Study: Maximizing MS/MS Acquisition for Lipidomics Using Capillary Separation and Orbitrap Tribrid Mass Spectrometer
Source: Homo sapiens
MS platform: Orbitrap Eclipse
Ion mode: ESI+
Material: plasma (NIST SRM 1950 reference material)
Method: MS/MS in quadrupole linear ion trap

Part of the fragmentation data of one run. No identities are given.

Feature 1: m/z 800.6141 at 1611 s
	86.0840;14
	184.0571;93
	185.0240;11
	185.9181;7
	197.9621;100
	198.7660;5
	199.1040;11
	506.3741;5

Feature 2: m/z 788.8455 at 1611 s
	184.0780;32
	184.9910;100
	186.1870;10

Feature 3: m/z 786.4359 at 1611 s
	184.1700;100
	184.9710;50
	185.9480;36
	187.0291;5

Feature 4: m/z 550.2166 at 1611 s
	223.0300;5
	239.1390;5
	241.1220;5
	384.0840;10
	384.9961;22
	426.8690;5
	440.2640;20
	441.2751;44
	496.2870;24
	497.3250;100

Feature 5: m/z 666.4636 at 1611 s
	441.2480;17
	442.2780;7
	496.2970;30
	497.3360;100
	498.2881;99
	552.3820;10
	553.4150;49
	554.4120;96
	609.3900;16
	610.4720;63

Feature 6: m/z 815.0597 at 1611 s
	86.0301;31
	184.0480;55
	185.0080;14
	443.2621;12
	502.3530;100
	503.3050;21
	506.4790;56
	507.4051;18
	525.2261;13
	603.6230;14

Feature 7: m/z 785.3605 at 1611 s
	87.0760;100
	98.9880;49
	99.9810;48
	105.8680;16
	106.9930;17
	128.0240;20
	502.4431;30
	506.4531;30
	524.4240;68
	603.6230;32

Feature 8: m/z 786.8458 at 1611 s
	182.9770;5
	184.1310;100
	185.0970;12
	524.3910;6

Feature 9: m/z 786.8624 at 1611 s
	86.9750;24
	99.0470;11
	100.0410;14
	127.9710;7
	183.9400;100
	185.9590;11
	503.3881;5
	524.4301;7
	525.4300;11
	604.6350;7

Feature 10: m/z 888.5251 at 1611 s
	86.0920;34
	243.9570;36
	286.9641;30
	287.8680;23
	502.3040;100
	503.3960;59
	506.3880;65
	507.2550;20
	507.5580;19
	844.6381;36

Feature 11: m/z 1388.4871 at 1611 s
	462.6640;79
	463.0951;53
	490.7771;54
	574.8860;71
	588.9180;72
	603.5261;55
	615.9070;58
	616.9100;100
	648.9041;63
	698.8880;66

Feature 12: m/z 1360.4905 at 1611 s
	462.6820;75
	504.8130;100
	532.7610;61
	546.7811;89
	563.9260;50
	574.8530;98
	588.9241;94
	605.9250;78
	621.9120;65
	647.9940;57

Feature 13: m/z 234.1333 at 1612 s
	56.9981;96
	95.0871;5
	101.0550;6
	109.1090;6
	123.0480;10
	175.1510;6
	179.1270;100
	217.2680;5
	219.0060;5

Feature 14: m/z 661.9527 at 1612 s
	471.7061;30
	496.2550;79
	497.3500;100
	498.8800;40
	513.8740;33
	540.9930;39
	552.3691;57
	553.3450;87
	608.3820;22
	609.5500;42

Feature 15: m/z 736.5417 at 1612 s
	74.0520;28
	184.0901;100
	185.0760;16
	186.1151;11
	495.4400;11
	496.2050;18
	552.3511;27
	608.2820;12
	608.5980;13
	664.4930;16

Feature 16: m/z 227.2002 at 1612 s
	54.9821;100
	56.9630;14
	59.9760;27
	70.9060;9
	73.0451;34
	83.1021;47
	88.0610;17
	95.0870;20
	109.0640;12
	209.8020;9

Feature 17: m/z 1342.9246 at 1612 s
	439.1650;8
	495.2690;87
	551.1591;100
	551.5651;8
	607.4731;69
	626.6351;7
	662.2080;7
	663.3240;24
	663.6440;23
	922.3910;7

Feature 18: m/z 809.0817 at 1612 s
	86.1031;23
	146.9550;52
	184.0341;92
	184.9901;9
	603.6071;5
	604.6741;40
	625.5630;22
	626.5601;100
	749.5620;10
	750.5640;47

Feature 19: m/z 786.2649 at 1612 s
	183.9600;100
	525.4120;5

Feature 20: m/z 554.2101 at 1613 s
	86.1040;63
	223.0080;20
	355.1121;23
	385.4760;26
	385.8930;21
	442.1860;51
	469.8490;24
	495.3860;44
	497.2201;22
	498.3101;100

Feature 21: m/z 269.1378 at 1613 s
	54.8990;25
	56.9870;28
	68.8881;10
	71.0051;25
	81.0000;10
	82.9860;7
	99.0760;100
	100.0260;33
	158.1490;9
	227.9131;8

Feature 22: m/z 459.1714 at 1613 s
	149.0080;32
	159.0631;100
	167.0420;36
	220.9960;42
	224.9951;56
	225.9880;45
	239.0230;39
	299.0280;37
	300.0200;43
	383.3181;73

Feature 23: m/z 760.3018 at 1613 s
	183.8770;100
	314.3021;14

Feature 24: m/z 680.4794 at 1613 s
	282.2780;11
	495.2400;10
	496.3300;33
	497.2810;41
	552.4020;44
	553.4160;87
	608.4550;23
	609.4050;100
	664.6221;23
	665.5720;42

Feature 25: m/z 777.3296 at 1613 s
	184.1060;14
	314.3841;35
	760.3440;100

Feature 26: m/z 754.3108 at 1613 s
	184.0800;100
	184.9670;18
	314.3360;15

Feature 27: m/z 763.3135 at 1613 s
	86.0560;4
	184.0480;100
	185.0300;42
	186.0580;28
	187.1010;5
	286.3151;9

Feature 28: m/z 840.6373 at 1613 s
	86.0860;7
	184.1111;100
	185.0331;28
	186.0730;11
	657.5511;4

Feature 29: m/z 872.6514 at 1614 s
	124.9960;8
	184.0961;100
	184.9930;15
	211.1040;6
	690.4920;10

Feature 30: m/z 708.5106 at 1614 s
	184.0760;80
	185.1700;11
	439.0651;7
	494.7850;4
	495.2671;64
	551.3380;100
	607.4711;93
	637.6641;5
	663.5110;61

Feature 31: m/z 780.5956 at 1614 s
	86.0591;11
	146.9380;16
	184.1021;100
	575.5770;13
	597.5820;40
	721.5610;19

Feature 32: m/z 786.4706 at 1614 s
	184.1500;44
	184.8550;100
	185.9190;22

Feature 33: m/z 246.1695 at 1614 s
	56.9110;71
	80.9661;68
	82.9550;66
	93.0770;91
	95.1190;69
	107.1270;77
	122.9560;81
	135.1721;100
	149.0701;82
	228.9750;78

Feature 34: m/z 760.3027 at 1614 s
	183.9380;100
	184.9440;62
	314.3060;7
	315.3091;13

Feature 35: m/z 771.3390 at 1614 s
	184.0840;100
	185.0670;16
	395.0251;8
	754.3270;17

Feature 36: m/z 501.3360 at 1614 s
	56.9520;38
	149.0190;57
	239.0511;57
	240.1360;11
	277.0980;39
	295.2080;70
	296.1790;30
	333.1761;100
	389.2320;100
	445.2761;44

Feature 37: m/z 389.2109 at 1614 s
	57.0291;100
	121.0841;8
	149.0611;75
	183.0300;80
	183.9810;25
	225.0690;29
	239.0820;91
	240.0830;48
	277.0460;73
	333.1081;45

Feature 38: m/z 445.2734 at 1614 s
	57.0220;68
	149.0710;93
	203.1221;63
	204.1390;42
	239.0940;100
	240.0880;25
	277.0731;34
	333.2010;49
	359.0030;85
	389.2970;28

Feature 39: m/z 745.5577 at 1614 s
	86.0751;4
	184.1140;100
	185.0161;15
	604.5681;24

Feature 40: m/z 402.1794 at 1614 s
	99.0331;100
	99.9650;34
	221.0540;42
	221.9931;39
	224.9380;86
	225.9870;75
	239.0520;36
	240.1220;46
	296.0641;73
	300.0400;36

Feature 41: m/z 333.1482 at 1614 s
	56.9460;34
	121.0671;8
	149.0720;11
	183.0350;100
	184.0110;57
	239.1911;9
	240.1960;5
	277.0960;43
	315.1630;5

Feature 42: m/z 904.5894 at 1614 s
	120.9730;10
	184.0630;58
	300.7761;16
	335.3240;13
	532.9770;12
	551.6620;12
	627.5070;100
	668.6820;10
	743.5110;12
	749.3710;16

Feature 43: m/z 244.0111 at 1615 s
	55.0271;78
	73.0161;27
	83.0960;100
	112.0100;4
	159.9001;14
	187.8500;4
	215.8840;6
	226.1200;5

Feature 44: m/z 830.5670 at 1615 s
	86.1070;13
	146.9311;17
	184.1310;100
	185.0260;5
	625.5181;9
	647.5320;79
	648.1750;5
	771.6060;30

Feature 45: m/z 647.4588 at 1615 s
	184.0661;4
	385.1941;5
	441.2880;32
	535.4480;37
	591.4631;100

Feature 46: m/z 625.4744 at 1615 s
	221.0771;34
	222.0040;19
	225.0740;36
	226.0750;22
	239.1220;48
	240.0591;34
	295.0251;22
	296.1040;24
	513.3940;66
	569.4390;100

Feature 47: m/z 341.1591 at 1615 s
	54.9070;15
	56.9751;9
	71.0740;7
	72.9920;65
	80.9851;6
	91.0950;60
	99.1220;100
	269.0320;6
	324.8371;13
	325.1710;9

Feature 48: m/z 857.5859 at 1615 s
	146.8181;32
	184.0411;42
	315.3501;19
	652.5020;13
	673.6540;12
	674.6010;100
	675.0280;11
	798.6281;49
	799.1270;7
	811.4991;9

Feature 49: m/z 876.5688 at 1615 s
	86.0721;37
	104.0951;10
	146.9881;42
	184.0291;78
	599.5730;10
	603.5660;10
	625.5260;100
	693.5001;10
	749.5390;69
	808.6670;80

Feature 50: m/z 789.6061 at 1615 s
	184.0820;100
	185.0270;41
	186.0580;29

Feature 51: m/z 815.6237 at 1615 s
	86.0860;6
	184.1201;100
	185.0240;28
	186.0201;18
	815.6331;5

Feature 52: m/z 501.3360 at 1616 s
	56.9531;23
	86.0790;100
	149.0620;35
	264.2990;23
	296.2931;41
	333.1230;26
	334.2180;38
	390.2490;66
	443.2350;81
	446.3390;31

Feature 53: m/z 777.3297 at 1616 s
	184.0320;9
	314.3351;4
	315.2721;19
	316.3690;21
	596.5421;35
	720.6040;18
	762.4041;100

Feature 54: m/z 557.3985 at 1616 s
	295.1341;16
	296.2661;25
	333.1180;51
	334.1750;63
	389.2600;38
	390.1400;100
	397.4420;20
	445.3010;18
	446.3281;66
	502.2550;17

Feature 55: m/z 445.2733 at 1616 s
	56.9720;40
	73.0651;31
	91.1261;25
	99.0841;100
	148.9521;61
	149.9691;25
	239.0680;51
	240.1340;63
	334.1960;42
	360.1121;83

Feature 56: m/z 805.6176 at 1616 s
	146.9730;14
	184.0550;24
	495.3240;13
	496.2881;18
	552.4240;27
	608.4161;26
	622.5720;100
	664.4400;12
	746.5630;49
	805.6091;26

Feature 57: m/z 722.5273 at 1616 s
	146.8800;41
	184.1071;59
	495.3761;36
	551.3281;100
	576.4921;12
	579.6340;27
	581.5381;32
	598.5880;53
	607.4300;86
	663.4091;43

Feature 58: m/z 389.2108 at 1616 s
	56.9851;100
	149.0710;51
	150.0880;39
	182.9910;59
	184.0770;62
	226.1430;22
	240.1320;85
	241.1761;29
	278.0480;69
	292.2710;36

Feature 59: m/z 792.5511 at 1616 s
	86.0611;6
	184.0621;100
	185.0560;15
	652.6041;14

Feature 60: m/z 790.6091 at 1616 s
	184.0450;100
	185.0520;39
	186.0641;40
	187.0820;10
	731.5560;6
